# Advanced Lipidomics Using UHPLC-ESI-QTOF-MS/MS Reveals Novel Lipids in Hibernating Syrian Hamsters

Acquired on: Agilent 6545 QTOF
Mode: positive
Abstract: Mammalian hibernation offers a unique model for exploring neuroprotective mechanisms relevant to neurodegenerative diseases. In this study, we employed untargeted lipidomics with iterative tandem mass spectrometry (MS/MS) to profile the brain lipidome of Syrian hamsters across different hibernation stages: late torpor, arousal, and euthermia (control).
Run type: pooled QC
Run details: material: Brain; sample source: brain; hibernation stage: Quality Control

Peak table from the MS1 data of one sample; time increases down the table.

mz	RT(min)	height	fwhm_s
409.329	3.06	6.3e3	5
468.389	3.06	5.7e3	19
396.310	3.06	3.7e3	5
379.284	3.06	3.5e3	5
417.240	3.06	1.4e3	4
431.312	3.06	1.2e3	5
287.236	3.06	1.1e3	6
441.284	3.06	1.0e3	6
371.101	3.06	8.6e2	4
506.388	3.06	7.9e2	29
361.274	3.06	7.6e2	11
460.280	3.07	8.0e3	5
482.262	3.07	4.0e3	5
477.355	3.07	3.2e3	5
419.301	3.07	2.4e3	5
344.262	3.07	1.7e3	7
412.389	3.07	1.3e3	10
564.265	3.07	1.2e3	5
716.550	3.07	1.2e3	7
502.384	3.07	1.1e3	9
667.951	3.07	7.5e2	7
337.147	3.07	7.3e2	49
415.274	3.07	7.2e2	4
345.279	3.09	4.5e3	9
395.305	3.09	2.0e3	7
423.336	3.09	1.6e3	7
676.382	3.09	9.4e2	6
383.215	3.09	7.6e2	4
506.360	3.11	2.2e3	4
507.327	3.11	8.4e2	12
580.360	3.11	7.6e2	4
421.344	3.12	1.6e3	7
422.346	3.12	7.7e2	16
468.308	3.14	3.3e3	5
440.313	3.14	2.8e3	4
341.263	3.14	2.3e3	222
672.525	3.14	1.5e3	8
435.266	3.14	1.1e3	13
519.400	3.14	7.8e2	5
490.290	3.14	7.6e2	6
308.294	3.14	7.5e2	7
326.305	3.16	3.3e3	7
506.324	3.16	2.7e3	11
282.279	3.16	1.0e3	9
286.274	3.17	4.0e3	4
124.025	3.17	8.3e2	33
358.343	3.19	5.2e3	4
628.499	3.19	2.0e3	17
322.272	3.19	1.6e3	4
536.372	3.19	1.4e3	6
508.376	3.19	1.4e3	6
443.345	3.19	1.1e3	179
371.334	3.21	1.9e3	4
435.286	3.22	4.4e3	6
511.350	3.22	2.8e3	4
350.306	3.22	1.3e3	12
426.368	3.22	1.0e3	9
628.236	3.22	9.3e2	4
530.259	3.22	9.2e2	5
550.266	3.22	7.4e2	5
416.348	3.24	1.7e3	5
590.280	3.24	1.7e3	6
522.364	3.24	1.5e3	7
696.224	3.24	1.2e3	5
644.389	3.24	7.4e2	11
128.107	3.26	6.4e3	385
584.473	3.26	2.5e3	104
380.337	3.26	2.1e3	138
444.308	3.26	8.5e2	10
546.353	3.27	3.5e3	4
582.424	3.27	3.1e3	4
409.321	3.27	2.7e3	8
423.337	3.27	2.5e3	8
457.320	3.27	2.1e3	8
354.337	3.27	1.6e3	8
327.226	3.27	1.3e3	7
494.324	3.27	9.0e2	5
485.216	3.27	8.2e2	4
415.274	3.27	8.1e2	8
142.123	3.29	6.9e3	383
395.305	3.29	2.7e3	10
409.230	3.29	2.3e3	5
437.352	3.29	1.4e3	9
366.311	3.29	1.4e3	7
540.447	3.31	4.3e3	68
443.305	3.31	2.4e3	9
429.289	3.31	2.2e3	9
427.303	3.31	2.1e3	5
317.247	3.31	1.7e3	16
387.311	3.31	1.4e3	5
388.317	3.31	1.3e3	100
256.263	3.31	1.3e3	5
463.374	3.31	8.9e2	3
415.319	3.31	8.0e2	13
412.389	3.32	6.1e3	8
377.243	3.32	1.3e3	4
435.322	3.32	1.1e3	8
459.246	3.32	1.1e3	4
491.383	3.32	9.9e2	4
336.317	3.34	7.6e2	7
361.283	3.35	8.4e2	5
504.306	3.37	6.2e3	4
357.311	3.37	5.9e3	5
482.405	3.37	5.6e3	67
496.421	3.37	4.2e3	114
348.287	3.37	3.8e3	6
339.300	3.37	3.3e3	6
526.288	3.37	3.1e3	4
341.304	3.37	1.6e3	9
427.267	3.37	9.2e2	4
608.289	3.37	8.2e2	4
397.353	3.39	7.1e3	7
640.394	3.39	5.4e3	6
550.386	3.39	4.9e3	6
622.407	3.39	1.5e3	7
608.389	3.39	1.4e3	11
427.389	3.39	1.2e3	33
1279.777	3.39	9.0e2	6
369.240	3.40	3.4e3	5
331.284	3.40	2.7e3	5
313.274	3.40	2.4e3	5
391.349	3.40	1.6e3	114
371.163	3.40	7.9e2	135
434.374	3.42	6.2e3	5
438.379	3.42	5.0e3	291
328.320	3.42	3.0e3	5
370.368	3.42	1.1e3	6
452.394	3.44	4.3e3	132
376.321	3.44	3.4e3	5
532.340	3.44	2.3e3	5
377.329	3.44	1.8e3	73
566.344	3.44	1.2e3	5
392.328	3.45	4.7e3	8
286.274	3.45	3.3e3	6
628.355	3.45	3.2e3	5
318.278	3.45	1.3e3	7
395.356	3.47	1.2e3	124
530.322	3.49	2.0e3	5
580.361	3.49	1.4e3	7
552.304	3.49	7.7e2	4
408.368	3.50	3.2e3	108
452.313	3.50	2.1e3	7
600.401	3.50	9.5e2	4
370.244	3.52	1.3e3	7
383.329	3.52	7.3e2	10
749.477	3.54	3.7e3	6
726.603	3.54	2.6e3	7
686.573	3.54	2.2e3	4
611.265	3.54	1.2e3	5
634.285	3.54	9.4e2	5
511.255	3.54	9.3e2	6
628.396	3.54	9.0e2	4
242.284	3.54	7.9e2	180
691.529	3.55	7.2e3	5
963.640	3.55	6.7e3	4
608.290	3.55	4.8e3	5
540.378	3.55	4.1e3	4
464.314	3.55	3.3e3	6
985.623	3.55	3.2e3	4
239.237	3.55	3.0e3	5
714.235	3.55	2.7e3	6
1007.604	3.55	2.6e3	4
429.253	3.55	2.3e3	6
435.265	3.55	2.2e3	36
1029.585	3.55	2.2e3	4
690.532	3.55	1.8e3	5
548.270	3.55	1.8e3	5
624.265	3.55	1.5e3	4
568.277	3.55	1.4e3	6
350.326	3.55	1.2e3	106
341.303	3.55	1.2e3	6
707.503	3.55	1.0e3	5
520.279	3.55	1.0e3	4
542.262	3.55	9.5e2	4
796.238	3.55	9.2e2	5
436.354	3.55	8.6e2	6
584.248	3.55	8.3e2	4
257.247	3.55	8.2e2	5
156.138	3.57	4.4e3	385
608.440	3.57	2.6e3	4
572.369	3.57	2.5e3	4
646.246	3.57	1.2e3	5
572.452	3.57	1.2e3	108
333.334	3.57	1.1e3	288
495.356	3.57	1.0e3	4
336.311	3.57	9.2e2	27
410.324	3.57	9.1e2	7
541.390	3.57	8.0e2	8
369.240	3.59	5.5e3	8
683.543	3.59	5.0e3	7
724.966	3.59	3.9e3	6
558.355	3.59	3.2e3	5
437.303	3.59	2.1e3	4
483.647	3.59	1.9e3	5
439.382	3.59	1.8e3	175
364.342	3.59	1.0e3	105
373.354	3.60	1.2e3	4
642.515	3.60	1.0e3	4
347.314	3.60	7.4e2	10
283.274	3.62	1.6e3	5
470.397	3.62	8.3e2	10
530.322	3.65	6.3e3	4
552.303	3.65	3.1e3	5
463.316	3.67	9.5e2	79
598.489	3.67	8.6e2	6
379.282	3.69	8.0e3	5
395.256	3.69	1.5e3	5
312.362	3.69	1.2e3	72
388.394	3.70	3.4e3	110
357.301	3.70	1.4e3	5
374.326	3.70	8.1e2	10
632.392	3.72	1.8e3	5
554.461	3.72	1.0e3	5
309.289	3.75	1.3e3	5
628.194	3.75	1.0e3	5
363.310	3.75	9.0e2	71
688.454	3.77	1.2e3	4
580.361	3.77	8.3e2	7
389.397	3.79	1.1e3	75
409.372	3.79	9.2e2	108
510.435	3.79	8.9e2	7
361.332	3.79	7.7e2	5
399.318	3.82	1.5e3	137
405.368	3.84	1.2e3	46
328.321	3.85	2.1e3	6
538.387	3.85	1.4e3	4
466.410	3.85	1.1e3	3
400.344	3.85	7.2e2	18
532.366	3.87	7.5e3	4
534.356	3.87	2.3e3	5
474.313	3.87	2.1e3	4
646.407	3.87	1.7e3	4
352.320	3.87	8.8e2	4
372.345	3.87	8.2e2	18
449.395	3.87	7.5e2	95
575.420	3.89	1.7e3	4
523.411	3.89	7.9e2	5
524.381	3.89	7.5e2	6
510.293	3.90	5.8e3	5
592.296	3.90	1.5e3	4
552.282	3.90	8.4e2	4
698.240	3.90	8.2e2	4
408.309	3.92	4.3e3	5
226.180	3.92	1.4e3	6
175.148	3.92	9.6e2	4
424.283	3.92	8.4e2	6
355.368	3.92	7.7e2	81
422.383	3.92	7.3e2	4
228.196	3.94	7.3e3	5
244.190	3.94	2.5e3	5
496.340	3.94	1.4e3	6
250.179	3.94	9.7e2	5
387.348	3.94	7.9e2	4
367.281	3.95	4.0e3	5
383.256	3.95	1.4e3	4
172.115	3.95	1.3e3	78
345.300	3.95	8.5e2	4
318.279	3.95	7.2e2	15
527.435	3.97	1.8e3	157
395.305	3.99	3.8e3	5
409.320	3.99	3.4e3	6
443.305	3.99	2.9e3	6
429.289	3.99	2.7e3	5
423.336	3.99	2.6e3	5
492.344	3.99	2.5e3	4
457.321	3.99	2.2e3	6
601.437	3.99	2.0e3	5
411.246	3.99	2.0e3	5
830.551	3.99	1.1e3	10
415.274	3.99	8.9e2	8
543.382	3.99	7.8e2	8
814.556	4.00	8.4e2	5
328.321	4.02	7.0e3	5
781.982	4.02	4.6e3	5
521.658	4.02	2.4e3	4
846.546	4.02	9.2e2	7
541.451	4.04	1.2e3	121
399.368	4.05	3.1e3	4
314.305	4.05	2.2e3	5
341.316	4.05	1.1e3	6
320.294	4.05	9.0e2	8
456.286	4.05	8.8e2	268
681.496	4.07	7.7e2	21
456.405	4.09	2.2e3	5
450.378	4.09	1.6e3	7
455.335	4.10	3.6e3	5
385.379	4.10	2.8e3	77
415.342	4.10	1.4e3	5
339.287	4.10	9.8e2	4
491.404	4.10	7.8e2	5
864.523	4.10	7.4e2	19
394.352	4.14	3.6e3	153
354.336	4.14	2.4e3	5
412.389	4.14	1.8e3	5
284.295	4.14	1.2e3	7
519.379	4.14	9.4e2	31
363.287	4.15	6.7e3	4
578.041	4.15	2.1e3	5
866.555	4.15	2.1e3	4
399.358	4.15	7.5e2	13
151.096	4.17	1.4e3	136
370.387	4.17	1.1e3	72
382.441	4.19	2.1e3	18
615.456	4.19	8.0e2	48
524.450	4.19	7.8e2	37
397.271	4.20	5.5e3	5
359.315	4.20	4.5e3	5
341.304	4.20	4.3e3	5
340.393	4.20	3.0e3	74
400.344	4.22	9.8e2	69
526.431	4.24	4.3e3	280
365.303	4.24	4.0e3	5
552.402	4.24	3.9e3	5
525.426	4.24	2.3e3	5
230.957	4.24	1.1e3	65
310.310	4.24	1.0e3	6
702.535	4.24	9.5e2	225
458.394	4.24	7.7e2	5
512.478	4.25	1.3e3	4
571.430	4.25	8.9e2	24
796.511	4.25	7.5e2	27
480.423	4.25	7.2e2	40
578.417	4.29	2.4e3	5
615.486	4.29	8.6e2	209
1080.797	4.29	8.1e2	9
455.384	4.30	5.2e3	4
360.289	4.30	2.9e3	4
314.305	4.30	2.4e3	5
510.356	4.30	1.9e3	5
397.332	4.30	1.4e3	5
372.346	4.30	1.4e3	6
573.412	4.30	1.3e3	6
341.397	4.30	9.2e2	50
343.263	4.30	9.1e2	5
414.359	4.30	7.8e2	4
128.954	4.32	6.3e3	214
439.342	4.32	6.0e3	5
188.968	4.32	1.6e3	25
539.286	4.32	1.4e3	4
268.998	4.32	1.0e3	77
532.386	4.32	9.4e2	6
485.283	4.32	8.9e2	4
285.279	4.32	7.4e2	5
747.592	4.34	6.6e3	5
805.539	4.34	5.2e3	6
267.269	4.34	3.0e3	5
463.302	4.34	2.9e3	4
279.158	4.34	2.0e3	7
457.285	4.34	1.9e3	7
769.573	4.34	1.5e3	6
746.593	4.34	1.3e3	4
140.068	4.34	1.2e3	5
529.232	4.34	1.2e3	5
815.591	4.34	1.2e3	4
743.638	4.34	1.2e3	4
821.514	4.34	9.5e2	6
167.034	4.34	9.2e2	6
1036.769	4.34	9.0e2	18
479.266	4.34	8.7e2	4
397.271	4.35	7.4e3	9
783.663	4.35	5.1e3	9
106.966	4.35	2.4e3	21
104.992	4.35	1.4e3	125
437.352	4.35	1.3e3	9
113.133	4.35	1.2e3	6
143.125	4.35	8.3e2	42
210.196	4.35	7.3e2	54
536.371	4.37	3.3e3	6
239.149	4.37	3.3e3	372
395.305	4.37	3.0e3	8
409.320	4.37	2.8e3	8
423.338	4.37	2.4e3	9
182.165	4.37	1.3e3	30
148.954	4.37	1.1e3	79
782.666	4.37	1.1e3	13
992.745	4.37	1.0e3	8
558.353	4.37	9.8e2	4
421.360	4.37	8.1e2	68
196.181	4.37	8.1e2	89
481.399	4.39	2.8e3	4
367.336	4.39	2.5e3	5
385.346	4.39	1.6e3	5
482.405	4.40	5.4e3	219
429.369	4.40	4.4e3	7
407.313	4.40	2.7e3	4
401.384	4.40	1.6e3	5
311.305	4.40	1.2e3	4
259.190	4.40	1.0e3	16
101.060	4.40	9.0e2	19
388.341	4.40	8.9e2	20
537.462	4.40	8.9e2	4
114.110	4.40	7.7e2	218
369.384	4.42	3.5e3	94
393.296	4.42	2.7e3	16
461.398	4.42	2.2e3	5
814.523	4.42	1.0e3	34
111.044	4.42	1.0e3	9
948.719	4.42	9.1e2	18
838.522	4.42	7.4e2	32
832.530	4.44	9.8e2	21
